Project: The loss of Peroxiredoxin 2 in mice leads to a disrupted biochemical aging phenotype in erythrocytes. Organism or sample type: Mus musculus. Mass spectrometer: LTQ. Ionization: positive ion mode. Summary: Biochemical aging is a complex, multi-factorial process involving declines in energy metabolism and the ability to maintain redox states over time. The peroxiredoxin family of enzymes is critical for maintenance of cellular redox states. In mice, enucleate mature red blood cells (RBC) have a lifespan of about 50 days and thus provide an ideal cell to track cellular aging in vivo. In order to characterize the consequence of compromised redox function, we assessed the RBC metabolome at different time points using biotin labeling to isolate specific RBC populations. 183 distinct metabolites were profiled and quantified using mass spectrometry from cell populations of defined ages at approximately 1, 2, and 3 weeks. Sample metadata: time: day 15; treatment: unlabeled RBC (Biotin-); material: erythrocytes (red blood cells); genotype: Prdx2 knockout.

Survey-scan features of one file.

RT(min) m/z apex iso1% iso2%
4.31 302.2 9.3e4 22 -
4.53 470.1 1.4e5 24 8
4.54 394.5 1.9e5 - -
4.58 226.0 1.1e6 25 5
4.58 209.1 1.7e5 - -
4.58 231.1 1.1e5 - -
4.58 268.1 1.0e5 - -
4.60 514.2 6.2e5 20 8
4.60 390.0 1.2e5 - -
4.60 389.0 1.0e5 - -
4.60 316.3 3.7e5 19 4
4.63 330.9 5.6e5 - -
4.63 332.0 2.9e5 36 9
4.63 314.2 1.6e5 - -
4.63 336.3 1.3e5 - -
4.63 315.1 1.3e5 - -
4.63 268.2 1.5e5 - -
4.63 330.1 9.6e4 - -
4.67 615.3 5.6e5 37 6
4.69 223.0 3.7e5 15 -
4.72 577.4 1.2e5 - -
4.73 585.5 1.5e5 57 -
4.73 595.1 1.3e5 55 -
4.74 594.1 1.5e5 - -
4.74 749.3 9.9e4 40 -
4.75 603.0 1.8e5 - -
4.75 604.0 1.7e5 54 -
4.75 611.9 1.7e5 - -
4.75 612.7 1.5e5 - -
4.75 613.6 1.1e5 53 -
4.76 620.6 2.6e5 - -
4.76 630.5 2.4e5 55 26
4.76 621.5 2.2e5 61 -
4.76 626.1 1.0e5 - -
4.77 793.1 1.5e5 - -
4.77 528.3 1.4e5 47 20
4.77 782.2 1.2e5 59 -
4.77 638.2 4.1e5 56 -
4.77 647.1 3.7e5 - -
4.77 543.1 1.8e5 28 17
4.77 640.1 1.6e5 - -
4.77 643.5 1.5e5 - -
4.77 535.6 1.3e5 40 -
4.77 549.7 1.3e5 - -
4.78 648.0 2.6e5 - -
4.78 649.0 2.0e5 - -
4.78 652.5 1.9e5 57 -
4.78 550.5 1.7e5 - -
4.78 542.2 1.6e5 - -
4.78 645.4 1.1e5 - -
4.79 655.9 4.4e5 61 -
4.79 665.4 4.3e5 43 -
4.79 657.8 3.1e5 18 20
4.79 558.7 2.2e5 23 -
4.79 827.4 1.8e5 66 -
4.79 549.5 1.7e5 - -
4.79 551.3 1.5e5 41 -
4.79 650.9 1.2e5 - -
4.79 654.4 1.2e5 - -
4.79 171.2 1.2e5 - -
4.79 158.2 1.1e5 - -
4.79 817.6 9.5e4 - -
4.79 673.5 4.9e5 57 -
4.79 664.7 3.6e5 - -
4.79 675.4 3.2e5 32 -
4.79 565.1 3.1e5 50 -
4.79 564.3 2.9e5 - -
4.79 670.1 2.5e5 - -
4.79 571.6 2.4e5 - -
4.79 661.1 1.9e5 - -
4.79 663.4 1.5e5 - -
4.79 668.6 1.3e5 - -
4.79 837.2 1.3e5 - -
4.79 566.8 9.9e4 45 -
4.80 682.3 4.5e5 67 -
4.80 579.8 3.5e5 - -
4.80 572.4 3.4e5 53 -
4.80 678.8 1.8e5 - -
4.80 557.2 1.7e5 - -
4.80 581.1 1.7e5 - -
4.80 848.3 1.5e5 - -
4.80 839.6 1.3e5 28 -
4.80 672.0 1.1e5 - -
4.81 691.1 4.2e5 71 -
4.81 684.2 3.6e5 31 -
4.81 699.8 3.4e5 - -
4.81 578.9 2.9e5 - -
4.81 693.0 2.6e5 - -
4.81 587.9 2.5e5 - -
4.81 687.6 2.3e5 59 -
4.81 580.6 2.3e5 - -
4.81 859.2 1.5e5 60 -
4.81 677.4 1.4e5 - -
4.81 576.7 1.4e5 53 -
4.81 583.5 1.3e5 - -
4.81 244.1 1.3e5 - -
4.81 576.2 1.0e5 - -
4.81 570.0 1.0e5 - -
4.81 861.6 9.7e4 - -
4.81 708.7 4.9e5 50 -
4.81 593.6 4.3e5 - -
4.81 586.3 4.2e5 - -
4.81 594.5 4.1e5 46 16
4.81 587.1 3.8e5 - -
4.81 710.8 2.4e5 36 -
4.81 705.1 2.2e5 29 -
4.81 870.4 2.0e5 - -
4.81 256.0 1.5e5 - -
4.81 702.7 1.4e5 - -
4.81 590.9 1.2e5 - -
4.81 698.4 1.1e5 - -
4.81 584.3 1.1e5 - -
4.81 881.8 1.1e5 - -
4.81 703.8 1.1e5 - -
4.81 881.0 9.5e4 - -
4.82 616.4 2.1e6 39 11
4.82 601.1 6.6e5 57 -
4.82 717.5 5.4e5 - -
4.82 726.3 4.8e5 72 -
4.82 719.4 3.2e5 25 -
4.82 610.0 3.1e5 - -
4.82 602.9 2.6e5 - -
4.82 598.3 2.2e5 - -
4.82 614.3 2.1e5 - -
4.82 700.3 2.0e5 - -
4.82 893.2 1.8e5 - -
4.82 714.0 1.7e5 60 -
4.82 600.2 1.5e5 - -
4.82 723.3 1.4e5 - -
4.82 707.3 1.3e5 - -
4.82 715.9 1.2e5 54 -
4.82 606.2 1.2e5 - -
4.82 712.6 1.1e5 - -
4.83 608.3 4.3e5 - -
4.83 735.1 3.7e5 - -
4.83 735.9 3.2e5 - -
4.83 744.2 3.1e5 - -
4.83 728.3 2.6e5 - -
4.83 731.6 1.8e5 46 -
4.83 724.9 1.8e5 - -
4.83 730.2 1.3e5 - -
4.83 605.5 1.3e5 - -
4.83 612.7 1.3e5 - -
4.83 904.4 1.2e5 - -
4.83 607.2 1.1e5 - -
4.83 623.8 4.6e5 57 -
4.83 623.0 4.2e5 - -
4.83 753.7 3.6e5 78 26
4.83 745.9 2.9e5 - -
4.83 638.2 2.6e5 62 -
4.83 620.0 1.6e5 - -
4.83 740.5 1.4e5 - -
4.83 627.2 1.4e5 - -
4.83 620.7 1.3e5 64 -
4.83 629.8 1.3e5 - -
4.83 748.9 1.2e5 - -
4.83 749.8 9.5e4 - -
4.84 630.5 6.3e5 - -
4.84 637.7 4.8e5 - -
4.84 631.3 4.4e5 42 26
4.84 761.6 3.9e5 - -
4.84 752.7 3.5e5 - -
4.84 770.3 3.5e5 76 -
4.84 645.8 3.3e5 - -
4.84 762.5 3.2e5 60 16
4.84 646.8 2.7e5 29 -
4.84 634.8 2.4e5 - -
4.84 627.8 2.0e5 - -
4.84 626.3 1.7e5 - -
4.84 758.0 1.6e5 - -
4.84 766.8 1.6e5 - -
4.84 747.8 9.2e4 - -
4.85 652.4 4.3e5 - -
4.85 659.6 3.9e5 - -
4.85 653.2 3.3e5 - -
4.85 788.8 2.2e5 - -
4.85 656.8 1.7e5 32 -
4.85 642.2 1.7e5 - -
4.85 779.1 1.7e5 - -
4.85 569.8 1.3e5 36 -
4.85 643.0 1.2e5 - -
4.85 657.6 1.1e5 64 -
4.85 563.4 1.0e5 - -
4.85 784.6 1.0e5 - -
4.85 667.9 2.8e5 - -
4.85 674.5 2.6e5 - -
4.85 667.1 2.6e5 - -
4.85 668.7 2.1e5 - -
4.85 806.9 2.0e5 - -
4.85 805.6 2.0e5 43 -
4.85 789.8 1.8e5 - -
4.85 814.5 1.7e5 - -
4.85 562.4 1.7e5 - -
4.85 580.6 1.7e5 - -
4.85 581.4 1.6e5 53 -
4.85 798.6 1.6e5 - -
4.85 569.1 1.5e5 40 30
4.85 683.4 1.4e5 25 -
4.85 649.5 1.4e5 67 -
4.85 663.8 1.1e5 62 -
4.85 810.8 1.1e5 - -
4.85 655.5 1.1e5 47 -
4.85 662.3 9.7e4 - -
4.86 675.2 3.0e5 56 26
4.86 689.1 2.7e5 - -
4.86 689.8 2.4e5 50 -
4.86 599.5 2.0e5 - -
4.86 582.1 1.8e5 - -
4.86 686.2 1.3e5 - -
4.86 588.3 1.3e5 - -
4.86 816.3 1.1e5 45 -
4.86 588.9 1.0e5 - -
4.87 697.2 1.9e5 35 -
4.87 704.4 1.7e5 60 -
4.87 703.7 1.4e5 - -
4.87 601.1 1.3e5 - -
4.87 606.7 1.1e5 - -
4.87 612.1 9.9e4 - -
4.87 712.2 9.6e4 - -
4.87 619.0 1.4e5 - -
4.87 725.8 1.0e5 - -
4.88 631.0 9.5e4 59 -
4.89 288.3 3.7e5 29 13
4.90 186.2 3.6e5 20 -
4.92 225.2 1.5e5 - -
4.92 218.1 1.2e5 - -
4.93 344.3 1.7e5 25 -
4.94 288.3 2.4e6 20 3
4.96 244.2 1.2e5 - -
4.97 347.0 1.5e5 - -
4.97 346.1 1.2e5 - -
5.03 248.1 2.1e5 25 -
5.03 231.1 1.5e5 - -
5.04 297.2 3.1e5 17 -
5.04 332.3 1.1e5 - -
5.05 316.4 7.3e5 28 -
5.05 292.0 6.9e5 19 -
5.05 372.4 1.4e5 40 13
5.06 300.2 6.8e5 22 -
5.06 232.1 4.9e5 14 -
5.06 264.0 2.7e5 23 -
5.06 269.2 2.6e5 18 -
5.07 215.1 1.8e5 - -
5.07 263.3 1.2e5 - -
5.07 398.3 1.1e5 - -
5.08 254.1 2.1e5 29 -
5.08 286.0 1.5e5 23 -
5.08 291.3 1.4e5 - -
5.08 237.2 1.2e5 25 -
5.08 234.0 1.1e5 - -
5.08 448.4 1.1e5 - -
5.08 453.9 9.3e4 - -
5.09 302.3 7.1e5 22 -
5.09 102.2 4.3e5 - -
5.09 424.4 1.8e5 - -
5.09 432.0 3.7e6 24 5
5.09 437.2 7.3e5 28 7
5.09 474.0 2.6e5 31 11
5.09 446.1 1.0e5 43 -
5.09 149.2 9.3e4 - -
5.10 431.3 2.5e5 - -
5.10 850.9 1.3e5 - -
5.11 400.4 1.6e6 29 6
5.11 217.1 1.0e5 - -
5.11 418.4 1.9e5 - -
5.11 330.0 1.0e5 - -
5.12 426.4 8.3e5 30 6
5.12 417.2 3.1e5 - -
5.12 415.9 1.8e5 - -
5.13 394.5 1.6e5 - -
5.14 262.0 4.1e6 15 2
5.14 267.2 8.7e5 16 -
5.14 510.7 3.3e5 24 -
5.14 684.8 1.9e5 61 15
5.14 660.7 9.6e4 - -
5.15 835.0 1.2e5 - -
5.15 367.3 9.9e4 - -
5.15 420.1 1.2e5 - -
5.15 435.6 9.5e4 - -
5.16 277.9 4.7e6 14 3
5.16 762.3 5.1e5 50 16
5.16 428.4 4.2e5 28 12
5.16 536.5 1.5e5 - -
5.16 260.1 1.4e5 - -
5.16 700.8 1.3e5 - -
5.16 362.2 1.2e5 - -
5.16 537.4 1.2e5 - -
5.17 246.0 6.1e6 14 2
5.17 229.1 2.7e6 15 2
5.17 283.2 1.7e6 18 4
5.17 277.2 6.9e5 - -
5.17 251.2 5.1e5 15 -
5.17 794.2 1.5e5 41 23
5.18 336.8 8.9e5 18 -
5.18 732.3 3.0e5 49 14
5.18 784.4 1.2e5 57 -
5.18 368.3 1.0e5 - -
5.19 354.2 1.3e7 20 3
5.19 359.3 6.4e6 17 4
5.19 389.4 2.3e5 22 -
5.19 384.2 2.0e5 27 -
5.19 776.3 1.0e5 - -
5.20 324.3 2.1e7 20 3
5.20 346.3 2.3e6 22 4
5.20 647.1 1.7e6 43 -
5.20 746.3 1.4e6 33 13
5.20 669.3 1.4e6 41 8
5.20 646.2 4.7e5 - -
5.20 322.4 2.2e5 - -
5.20 763.9 1.5e5 52 -
5.20 645.2 1.3e5 - -
5.20 382.4 1.3e5 - -
5.20 442.4 1.1e5 23 -
5.20 323.5 2.6e6 - -
5.20 668.4 5.0e5 - -
5.20 377.5 3.8e5 16 -
5.20 777.9 3.6e5 39 19
5.20 345.3 2.4e5 - -
5.20 376.3 1.3e5 - -
5.20 340.2 9.3e4 - -
5.21 790.4 1.1e5 40 -
5.22 825.4 1.0e5 - -
5.22 375.3 3.6e5 - -
5.22 417.3 3.4e5 - -
5.22 811.0 3.2e5 76 -
5.22 760.4 1.3e5 64 -
5.22 806.6 1.2e5 - -
5.22 805.8 1.1e5 - -
5.23 426.1 1.3e5 - -
5.24 291.3 1.2e5 - -
5.24 367.4 1.1e5 - -
5.24 260.1 3.3e5 22 -
5.24 297.3 1.8e5 27 -
5.24 243.2 1.7e5 - -
5.24 292.1 1.7e5 30 -
5.24 546.3 1.4e5 35 25
5.24 362.2 1.0e5 - -
5.25 774.4 2.8e5 51 18
5.26 368.3 1.4e5 - -
5.26 272.1 9.3e4 - -
5.28 329.9 8.1e5 9 -
5.28 423.1 3.3e5 36 -
5.28 335.2 2.7e5 24 -
5.28 313.0 2.1e5 - -
5.28 322.4 2.1e5 - -
5.28 371.9 1.6e5 - -
5.28 752.5 1.3e5 56 -
5.28 329.3 9.5e4 - -
5.28 856.4 9.2e4 - -
5.29 863.0 2.4e5 58 -
5.29 445.3 1.4e5 - -
5.29 440.0 1.1e5 - -
5.29 713.3 1.1e5 53 -
5.29 290.2 9.2e4 - -
5.30 279.1 8.6e5 19 -
5.30 853.6 2.2e5 41 -
5.30 301.2 2.1e5 - -
5.30 337.9 1.8e5 23 -
5.30 862.4 1.8e5 - -
5.30 858.3 1.7e5 - -
5.30 718.8 1.4e5 50 21
5.30 434.7 2.5e5 - -
5.30 835.0 1.4e5 - -
5.30 852.3 1.3e5 - -
5.30 439.6 1.2e5 - -
5.30 433.4 1.0e5 - -
5.30 855.9 9.2e4 - -
5.31 419.1 1.1e6 25 12
5.31 274.0 8.5e5 15 -
5.31 859.0 4.5e5 48 -
5.31 441.3 3.3e5 36 -
5.31 435.6 3.3e5 22 -
5.31 257.2 3.1e5 19 -
5.31 399.2 2.3e5 - -
5.31 311.3 1.6e5 - -
5.31 857.1 1.3e5 - -
5.31 728.8 1.1e5 - -
5.31 386.2 1.0e5 - -
5.31 458.1 1.0e5 - -
5.31 723.5 9.3e4 56 -
5.32 477.9 2.5e5 38 -
5.32 273.3 1.7e5 - -
5.32 852.8 1.3e5 - -
5.34 436.1 1.5e5 - -
5.34 410.3 1.1e5 - -
5.34 376.0 2.0e5 - -
5.34 381.3 1.0e5 - -
5.34 292.1 9.6e4 - -
5.35 400.2 5.3e5 - -
5.35 290.1 2.0e5 - -
5.36 405.3 1.4e5 - -
5.36 383.3 1.1e5 - -
5.36 396.1 1.2e6 25 7
5.36 401.3 3.6e5 34 15
5.37 344.2 1.1e5 - -
5.38 304.1 2.3e5 - -
5.38 380.1 2.2e5 - -
5.38 550.7 1.9e5 37 -
5.38 288.1 1.4e5 - -
5.38 302.1 1.2e5 - -
